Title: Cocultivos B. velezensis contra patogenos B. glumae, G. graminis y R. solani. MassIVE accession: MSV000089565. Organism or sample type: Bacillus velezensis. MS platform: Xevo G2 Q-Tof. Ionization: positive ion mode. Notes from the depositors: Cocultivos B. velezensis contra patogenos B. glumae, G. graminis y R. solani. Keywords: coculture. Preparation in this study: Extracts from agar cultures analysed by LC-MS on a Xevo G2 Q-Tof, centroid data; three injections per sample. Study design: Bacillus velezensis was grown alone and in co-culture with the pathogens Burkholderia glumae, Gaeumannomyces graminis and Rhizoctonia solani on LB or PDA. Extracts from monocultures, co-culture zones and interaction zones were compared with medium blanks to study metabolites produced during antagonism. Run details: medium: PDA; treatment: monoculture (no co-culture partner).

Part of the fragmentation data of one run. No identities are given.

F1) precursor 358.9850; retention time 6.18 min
# mass,int
59.9901,5
60.9905,2
69.0757,2
87.0491,2
88.0262,39
89.0243,3
91.0607,2
99.9904,3
103.0956,3
105.0370,8
116.0544,100
117.0620,5
118.9785,3
123.1142,2
136.0612,2
149.0304,2
150.0218,2
174.1312,2
175.1127,4
177.9842,5
183.1242,3
211.8855,4
214.1707,2
217.0964,3
229.9641,11
258.9819,2
260.1275,2
273.1926,2
274.0007,4
275.1810,4
276.9037,2
278.8602,6
301.1681,2
301.6688,3
315.1943,2

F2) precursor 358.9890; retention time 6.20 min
# mass,int
59.9938,11
61.9883,2
88.0255,44
88.0798,3
90.0228,2
95.0908,2
105.0332,2
116.0559,100
117.0591,3
117.0673,3
118.0513,2
167.0748,3
171.1082,4
171.1403,3
177.9836,2
184.1223,2
186.1375,3
188.0972,2
209.9416,3
211.9647,6
214.1644,4
215.1752,2
219.2706,3
222.1304,3
227.8944,3
230.9873,2
238.0207,2
258.8912,5
258.9076,3
259.1261,3
273.0068,3
273.9957,5
276.9270,4
298.3197,2
299.8757,2
338.9018,2

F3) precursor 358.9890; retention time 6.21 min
# mass,int
72.0827,9
88.0245,70
89.0288,4
107.0624,4
116.0563,100
117.0610,7
117.0691,4
118.0528,11
127.0548,4
134.0075,4
144.0890,4
145.0995,6
148.0207,4
148.0281,4
148.0365,4
157.9613,8
169.1005,5
194.0958,4
209.9344,6
211.9659,6
224.1624,4
226.8998,5
229.9915,4
232.0699,4
259.9824,5
272.9959,6
273.1211,4
276.0906,4
278.8700,9
299.3059,4
315.1879,4
319.2393,4
336.7102,5
344.2898,4
345.1980,4
347.2593,4

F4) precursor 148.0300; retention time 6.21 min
# mass,int
58.9971,4
59.9911,8
63.9452,2
67.0299,2
68.0060,3
76.0184,8
76.9542,100
77.0353,4
77.9417,2
77.9568,13
78.0207,3
78.9506,15
78.9618,6
88.0248,5
91.9606,4
104.0573,3

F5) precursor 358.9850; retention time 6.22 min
# mass,int
88.0255,48
88.0491,3
102.0927,3
105.0395,13
106.0688,3
116.0562,100
117.0553,3
119.0890,8
135.0896,3
144.0897,3
148.0283,10
154.9165,3
172.1138,2
175.1167,3
179.9673,4
185.1229,2
211.9447,3
211.9620,7
230.0986,4
238.0332,2
239.0315,3
254.8846,3
261.0423,4
278.8678,8
279.0348,4
279.8577,3
293.9602,3
305.1740,2
345.1907,8

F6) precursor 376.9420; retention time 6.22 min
# mass,int
59.9947,27
77.0381,9
86.1019,3
88.0251,100
93.0661,5
96.0817,3
106.9051,4
116.0574,91
134.1009,8
148.0343,5
149.0310,3
151.0554,3
157.0899,4
158.0991,3
166.0922,3
166.9892,3
171.0300,3
177.9793,3
184.0853,4
196.9407,3
202.9105,3
211.1575,5
218.8947,4
249.2409,3
259.1248,3
276.8705,3
286.1459,3
291.1724,4
291.1881,3
291.2463,7
318.1109,4

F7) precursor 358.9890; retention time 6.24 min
# mass,int
88.0250,81
89.0372,15
90.0233,4
98.0760,5
105.0371,5
116.0561,100
116.1286,4
130.0666,4
148.0312,5
152.0165,5
167.0644,6
174.1332,5
183.9233,6
186.1232,4
210.9513,4
229.9822,4
238.0229,6
256.8994,4
260.8943,10
262.1513,7
275.1370,4
293.9474,4
298.3138,4
303.1536,4
305.1554,4
316.1908,5
330.2223,4
346.1999,4

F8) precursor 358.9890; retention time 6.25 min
# mass,int
59.9946,6
82.9347,7
88.0247,47
88.0852,7
116.0561,100
117.0594,4
118.0493,9
119.0935,5
119.9024,4
136.0045,7
164.0996,5
168.0049,6
170.1016,9
174.1390,6
179.9774,7
180.9176,4
186.1254,5
199.1367,4
212.9555,6
216.1684,10
219.0912,5
227.0835,28
230.1323,12
240.2394,14
242.0922,4
250.1433,8
254.8816,4
272.8833,6
277.8704,10
278.8622,4
287.1684,8
290.1486,5
329.1808,8
342.1003,5

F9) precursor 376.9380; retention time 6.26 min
# mass,int
59.9917,14
83.0846,3
86.1002,4
88.0268,100
90.0235,7
116.0555,84
118.0500,3
150.0243,4
159.1086,6
171.1091,3
174.1288,3
193.1392,5
196.9381,4
200.0219,4
204.1478,4
207.0175,4
274.0296,11
350.1023,5
361.2694,4

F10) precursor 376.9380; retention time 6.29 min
# mass,int
59.9951,4
62.8903,2
88.0237,100
88.0850,3
90.0147,5
95.1000,3
115.0589,3
116.0563,36
117.0658,2
118.0553,17
123.1199,4
142.0820,2
147.8581,2
149.0268,6
150.0289,2
158.0900,11
158.1044,2
173.9458,4
174.1388,2
175.1400,3
179.9730,3
184.0834,3
188.1435,3
209.9592,2
215.0909,4
216.2259,4
222.8709,2
237.2486,3
248.1328,3
278.0866,5
278.2115,2
304.0885,3
307.2344,2
345.2283,3
364.7416,2

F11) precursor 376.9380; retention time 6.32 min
# mass,int
59.9920,14
67.0840,4
88.0245,100
89.0290,17
90.0234,5
105.0383,5
107.0857,5
116.0557,71
118.0537,6
118.0689,8
125.0023,5
130.0706,7
131.0746,7
132.0898,14
133.9129,7
137.0638,5
144.0882,6
145.0997,6
149.0333,5
159.1114,5
166.0787,5
174.1324,20
178.0872,4
180.0898,5
183.0644,6
192.0633,13
198.1212,6
210.1223,6
229.9278,10
293.2027,5
308.2185,6
331.1625,5
336.8630,5
337.1724,5
348.2579,5
361.2633,5

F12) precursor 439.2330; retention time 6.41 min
# mass,int
79.0623,3
81.0744,4
82.0749,3
83.0152,3
84.0872,3
95.0886,3
97.0293,5
102.0597,3
110.1077,3
112.0522,11
116.0639,4
119.0850,5
135.1073,4
137.1016,4
152.0327,4
155.0713,4
171.0580,5
177.0327,5
187.0347,6
199.1420,4
200.0783,3
224.1488,6
233.1695,3
261.1415,3
262.0570,6
270.3124,5
319.9572,4
327.0976,4
327.1220,4
333.1785,5
345.8444,6
370.1316,4
370.1636,6
389.1216,5
413.2845,4
439.2305,100

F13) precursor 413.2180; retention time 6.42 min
# mass,int
82.0677,28
91.0575,15
92.0608,16
93.0760,26
97.0679,19
106.0537,17
106.0736,18
119.0875,15
127.1188,19
143.0919,100
146.9868,19
152.0806,17
158.1036,16
159.1192,17
161.0677,22
185.1261,21
187.0591,15
201.2252,15
210.1079,21
229.0477,26
253.2298,15
257.0597,17
269.0227,19
277.2531,25
302.0963,16
302.1461,19
324.1526,48

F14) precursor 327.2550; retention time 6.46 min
# mass,int
81.0779,3
98.9831,4
102.0972,2
103.0241,3
106.0555,3
106.0647,3
107.0944,2
119.0059,2
121.0211,3
128.0564,5
132.0808,3
143.0894,4
168.0829,2
174.1357,5
184.1165,7
192.8869,4
202.1699,2
209.8794,100
210.8629,10
210.8778,6
211.8716,5
212.8774,2
226.9377,4
227.8876,37
227.9018,11
228.8975,2
229.8889,7
245.9024,3
255.0746,3
292.0978,4

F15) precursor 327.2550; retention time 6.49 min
# mass,int
106.0499,6
112.9945,2
118.0863,3
121.0172,6
131.0891,4
132.0971,2
149.9109,2
159.1017,2
175.0407,2
184.9521,3
192.8719,5
192.8842,3
209.8786,100
209.9807,2
210.8768,3
227.8927,34
245.8949,9
279.1154,10
295.1506,3
315.1947,2
316.1972,11
327.2558,3

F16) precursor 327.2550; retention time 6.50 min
# mass,int
88.0486,3
106.0487,3
121.0166,3
124.0295,3
130.0695,4
132.0923,3
139.0017,3
139.0916,3
154.0611,3
155.0881,3
157.0901,4
187.2376,3
192.8721,3
200.1385,3
209.8775,100
210.8777,3
210.8896,3
212.8826,4
213.1558,3
227.8877,53
228.8716,7
229.1019,4
229.8887,11
245.9004,14
269.9109,3
301.1728,7

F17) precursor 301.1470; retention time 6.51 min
# mass,int
88.0277,3
95.0860,2
102.0373,7
102.0608,3
105.0747,2
107.0868,4
108.0057,19
109.0974,2
122.0120,7
123.0161,8
135.0174,5
136.9994,2
138.9743,6
141.9694,4
155.0831,4
165.9808,100
166.0832,2
166.9898,26
167.9782,13
174.1278,2
177.9548,4
183.0293,4
191.0097,5
198.0441,3
198.9039,2
224.0360,3
227.1794,3
233.0047,2
240.0688,2
241.0081,2
251.9923,3
256.2677,3
266.0249,3
267.0078,6
269.0295,11

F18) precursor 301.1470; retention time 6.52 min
# mass,int
73.0328,3
74.0180,3
91.0536,2
94.9984,4
102.0423,11
103.0453,4
105.0768,3
108.0056,17
115.0597,5
118.0700,2
121.0619,2
122.0111,22
123.0168,6
133.0036,4
135.0170,7
138.9726,12
140.9734,4
151.0299,3
165.9827,100
166.9890,33
167.9744,6
167.9863,5
167.9948,6
168.9748,6
168.9837,9
177.0755,3
184.1265,2
189.1362,3
192.0642,2
202.1130,2
216.1294,4
224.0402,12
231.2571,2
237.0576,5
267.0256,5
268.0050,4

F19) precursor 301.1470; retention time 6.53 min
# mass,int
102.0354,5
108.0034,13
109.0166,4
122.0090,25
123.0151,3
124.0011,3
124.0093,2
133.0047,4
138.9767,2
139.9817,5
144.0535,2
165.9826,100
166.9878,32
167.9762,13
167.9916,8
168.0381,3
168.9817,3
194.9162,2
208.0201,3
223.0297,3
224.0493,6
224.1395,4
225.0455,2
249.9883,2
267.0205,9
269.0283,3
283.1777,5
288.1352,2

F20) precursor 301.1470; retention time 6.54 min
# mass,int
102.0362,10
103.0432,4
108.0061,24
109.0126,7
122.0104,15
123.0175,4
133.0022,4
135.0173,3
138.9695,5
165.9824,100
166.9904,24
167.9791,15
224.0441,3
267.0059,2
268.0202,3

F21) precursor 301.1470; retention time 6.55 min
# mass,int
108.0071,15
109.0145,3
122.0083,17
123.0157,7
135.0169,3
138.9712,9
139.9784,2
165.9819,100
166.9889,23
167.9772,4
168.9861,4
224.0454,3
267.0084,7
268.0180,6
269.0262,3

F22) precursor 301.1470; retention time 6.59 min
# mass,int
91.0564,5
93.0723,2
102.0400,20
108.0078,21
109.0135,3
120.0534,4
122.0080,16
123.0147,8
124.0063,4
135.0162,7
138.9725,14
165.9821,100
166.9875,23
166.9976,6
167.9761,8
172.1185,2
224.0457,4
267.0130,3
268.0102,2

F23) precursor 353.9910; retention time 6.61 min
# mass,int
59.9890,5
59.9943,8
72.0860,3
84.9504,3
88.0252,100
89.0291,6
100.9789,4
100.9930,6
103.0616,4
112.9798,24
114.0414,12
116.0569,62
116.9207,15
117.0665,5
118.0442,5
125.9884,4
129.0084,6
144.0843,6
144.9523,53
145.9597,17
146.9482,18
148.9506,4
155.9329,8
171.9764,21
172.9851,49
173.9922,18
174.9799,18
175.9859,13
176.9289,4
190.9985,6
205.9672,5
206.9758,12
207.0352,3
208.9689,3
219.9800,4
263.0046,4

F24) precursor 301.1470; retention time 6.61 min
# mass,int
75.0253,8
78.0441,5
91.0410,5
91.0536,5
94.9963,4
96.0051,10
96.9645,10
102.0364,22
103.0449,6
105.0727,4
108.0055,17
109.0111,4
111.1273,4
122.0080,24
123.0132,11
125.0448,4
130.0703,5
138.9662,14
138.9781,8
144.0850,6
147.1051,4
165.9822,100
166.9891,58
167.9832,10
182.1874,4
198.1366,9
200.1149,5
209.8864,5
240.2419,7
242.1313,5
251.9755,6
262.1581,4
267.0115,8
268.0004,5
283.0519,11
288.1341,8

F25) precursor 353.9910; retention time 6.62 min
# mass,int
59.9948,14
72.0819,4
80.0703,5
88.0244,100
89.0304,5
112.9795,5
114.0422,8
116.0557,73
116.9217,9
117.0614,7
117.9351,5
118.9202,4
119.9111,5
129.0113,4
131.0061,6
138.9989,5
144.9513,52
145.9606,27
146.9469,38
147.9534,8
157.9588,6
171.9576,6
171.9785,17
172.9858,61
173.9752,7
173.9938,25
174.9830,13
175.9834,7
191.9986,4
203.9571,4
206.9713,15
207.9594,6
217.9735,6
221.9716,6
264.0059,4
290.0507,4

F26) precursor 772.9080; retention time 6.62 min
# mass,int
88.0246,12
114.0381,3
116.0562,43
261.0077,3
269.9008,3
271.8935,4
290.0428,4
322.0212,20
323.0219,5
323.9374,5
324.0139,8
324.9394,3
325.9375,6
326.9352,5
332.8422,5
334.8355,9
387.8834,24
388.8848,4
389.8801,56
390.8847,3
391.8723,7
416.9232,46
417.9266,8
418.9201,100
419.9210,9
420.9178,10
436.9374,3
496.0140,11
498.0048,26
499.0089,3
500.0012,5
559.9567,11
560.9550,3
561.9512,21
562.9489,4
563.9433,6

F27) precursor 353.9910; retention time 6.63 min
# mass,int
59.9883,3
72.0775,3
72.0851,4
86.0948,7
88.0254,98
88.0596,5
100.9790,5
112.9859,5
114.0392,4
116.0552,100
116.9206,13
116.9350,3
117.0574,6
118.0509,5
118.9176,3
129.0129,4
144.9523,46
145.9597,23
146.9486,14
147.9541,11
157.9594,4
158.9640,3
162.9503,3
162.9635,7
171.9789,12
172.9843,62
173.9906,22
174.1316,4
174.9804,19
175.1526,3
175.9854,7
178.9151,3
206.9716,7
217.9671,6
219.9773,4
221.9717,4

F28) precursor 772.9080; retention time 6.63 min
# mass,int
88.0236,14
116.0560,41
261.0086,7
269.9057,6
271.8992,6
290.0482,6
302.8659,4
321.0103,5
322.0192,20
323.0158,4
323.9397,3
324.0164,8
324.9456,5
325.9367,5
332.8392,3
334.8361,11
387.8838,25
388.8891,4
389.8792,52
390.8776,4
391.8751,7
416.9229,43
417.9249,7
418.9194,100
419.9235,6
420.9137,14
496.0112,10
497.0121,3
498.0053,28
499.0070,5
500.0041,6
559.9548,8
560.9606,4
561.9512,17
562.9555,3
563.9459,3

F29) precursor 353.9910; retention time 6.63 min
# mass,int
59.9908,4
72.0833,8
88.0247,100
89.0237,3
90.0171,9
98.9652,3
112.9778,12
113.9709,3
114.0406,12
114.9786,5
114.9985,3
116.0556,77
116.9226,13
117.0595,3
125.9845,3
143.9501,3
144.9521,54
145.9603,31
146.9460,11
146.9986,4
147.9444,4
147.9573,7
157.9612,7
167.9483,5
171.9775,9
172.9847,51
173.9736,6
173.9911,25
174.9833,26
175.9842,9
178.9162,4
190.9927,3
192.0059,7
206.9740,7
219.9854,9
261.0070,9

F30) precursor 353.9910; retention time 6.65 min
# mass,int
59.9933,9
72.0830,6
84.9394,4
88.0242,100
112.9813,14
114.0382,17
114.9799,4
116.0560,82
116.9227,8
117.0576,7
117.9262,7
129.0100,6
143.9456,5
144.9522,59
145.9603,15
146.9468,18
147.0290,6
157.9570,6
162.9630,5
164.9587,3
171.9536,4
171.9777,12
172.9839,64
173.9892,38
174.9813,25
175.9893,9
176.9222,4
178.9167,5
190.9982,6
192.0045,5
206.9607,3
206.9806,7
208.9661,6
217.9636,4
219.9788,6
279.0317,3

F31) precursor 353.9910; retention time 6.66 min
# mass,int
59.9936,6
72.0856,8
86.1012,5
88.0250,100
89.0283,4
112.9825,5
114.0402,21
115.9818,3
116.0556,87
116.9226,6
117.0575,11
118.0509,7
127.0248,2
144.9534,54
145.9614,20
146.9516,11
147.9546,7
157.9626,5
162.9643,6
169.9609,3
171.9808,12
172.9849,36
173.9936,20
174.9790,20
175.9740,6
175.9862,9
176.9289,4
176.9944,3
178.8575,3
194.0016,4
205.9648,6
206.9740,10
208.9684,5
219.9777,9
223.9787,4
261.0101,6

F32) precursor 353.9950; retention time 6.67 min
# mass,int
58.9993,4
59.9930,4
72.0832,7
85.9482,4
88.0250,100
89.0249,8
90.0211,4
98.9615,8
100.0267,6
112.9767,4
114.0351,13
114.9761,4
115.0009,4
116.0565,75
116.9204,15
118.9169,9
129.9276,8
144.9543,64
145.9597,24
146.9489,20
147.9577,7
155.9476,5
157.9596,7
158.9430,3
162.9631,5
164.9544,3
171.9773,12
172.9843,53
173.9928,22
174.9788,16
175.9883,9
176.9810,6
190.9917,5
206.9703,8
227.8875,2
262.9980,3

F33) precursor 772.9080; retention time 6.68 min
# mass,int
88.0242,18
116.0559,54
118.0521,4
184.0788,5
229.0325,4
261.0100,10
271.8948,5
290.0464,11
321.0177,5
322.0190,26
323.9360,4
324.0136,17
324.9487,4
332.8417,5
334.8394,13
348.9751,6
387.8828,23
388.8854,7
389.8788,62
390.8754,9
391.8705,12
416.9207,42
417.9235,16
418.9176,100
419.9171,12
420.9209,14
436.9334,5
493.0910,4
496.0106,9
497.0118,6
498.0075,33
499.0106,8
559.9505,13
560.9629,4
561.9542,19
563.9628,4

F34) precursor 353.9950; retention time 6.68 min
# mass,int
59.9936,13
88.0250,100
89.0301,6
100.9772,4
114.0433,15
116.0571,83
116.9231,16
117.0554,4
118.9237,7
129.0146,5
131.0770,3
135.8857,5
143.9423,8
144.9529,74
145.0193,9
145.9593,17
146.9457,22
147.9550,3
157.9553,4
162.9606,7
164.8981,6
171.9686,9
171.9803,5
172.9863,47
173.9743,7
173.9872,27
174.0525,5
174.9795,22
175.9856,12
176.9287,7
192.0105,5
192.9934,5
205.9407,4
223.9749,3
276.0316,4
301.1279,4

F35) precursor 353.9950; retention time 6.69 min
# mass,int
71.0320,6
72.0826,4
88.0248,100
89.0274,8
97.0518,5
98.9674,6
100.9595,4
101.9127,5
102.9721,3
103.9249,5
112.9838,7
114.0380,4
116.0564,56
116.9246,7
116.9347,4
118.0510,8
124.1269,4
128.0059,5
144.9533,43
145.9590,7
146.9469,16
147.9554,7
155.1512,4
162.9639,11
169.9552,5
171.9771,7
172.9848,53
173.9947,23
174.9794,15
175.9900,17
176.9216,10
189.9864,5
192.9892,6
209.8780,5
221.9750,4
261.0049,4

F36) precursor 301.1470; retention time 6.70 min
# mass,int
77.0443,14
94.0717,9
115.0594,14
141.0759,9
147.8384,9
150.0836,9
151.0253,20
157.0931,43
164.0345,14
165.0274,12
165.9821,11
171.1089,13
172.1178,100
173.1178,12
192.0667,19
193.0609,26
196.1194,13
202.0065,37
203.9953,18
206.0734,33
209.0725,9
209.0834,8
213.9981,11
227.0284,37
228.0177,17
230.0092,10
232.1185,13
242.0599,21
243.0469,29
244.0541,49
245.1123,11
246.0514,8
259.1410,11
260.1411,48
274.1498,13
288.1244,13

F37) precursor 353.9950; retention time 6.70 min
# mass,int
59.9945,8
72.0864,9
81.0704,5
85.0469,5
88.0248,86
90.0240,6
91.0476,23
106.0477,6
109.1039,8
112.9775,8
116.0561,100
116.9204,17
119.9160,7
129.0079,11
131.0117,6
144.9537,57
145.9631,13
146.9452,26
146.9592,5
154.0778,6
157.9662,15
169.9710,7
171.9817,8
172.9845,63
173.9926,18
174.9809,9
202.0895,8
205.9651,8
206.9693,11
208.9658,8
215.0164,9
217.0933,7
219.9814,8
244.0559,6
255.8800,9
328.7464,18

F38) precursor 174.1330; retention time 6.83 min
# mass,int
77.0438,5
78.0456,9
79.0607,28
89.0417,13
90.0490,5
91.0295,6
91.0583,52
92.0671,8
100.0279,5
103.0571,8
106.0680,16
107.0437,9
115.0537,20
116.0674,6
117.0598,31
118.0722,14
127.0590,18
128.0544,14
129.0731,5
130.0685,44
131.0653,32
132.0789,12
132.0880,10
134.0985,5
141.0717,13
143.0770,8
144.0843,100
145.0858,11
146.0911,16
157.0894,6
158.1012,58
159.1046,27
159.1136,6
160.1052,5
160.1243,7
174.1293,6

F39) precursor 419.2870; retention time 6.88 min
# mass,int
91.0577,100
92.0592,7
109.0770,3
112.0541,5
121.0135,5
171.0702,3
184.9511,28
193.0931,3
202.9748,3
204.9668,2
256.0219,8
267.9731,2
277.0125,3
293.1396,7
419.2856,37

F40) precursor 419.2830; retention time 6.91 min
# mass,int
83.0156,3
91.0572,100
92.0597,4
121.0155,2
142.0622,3
155.0749,2
181.1076,3
184.9526,15
186.9511,3
256.0253,4
274.0271,3
293.1436,6
333.1628,7
380.0640,3
419.2848,52
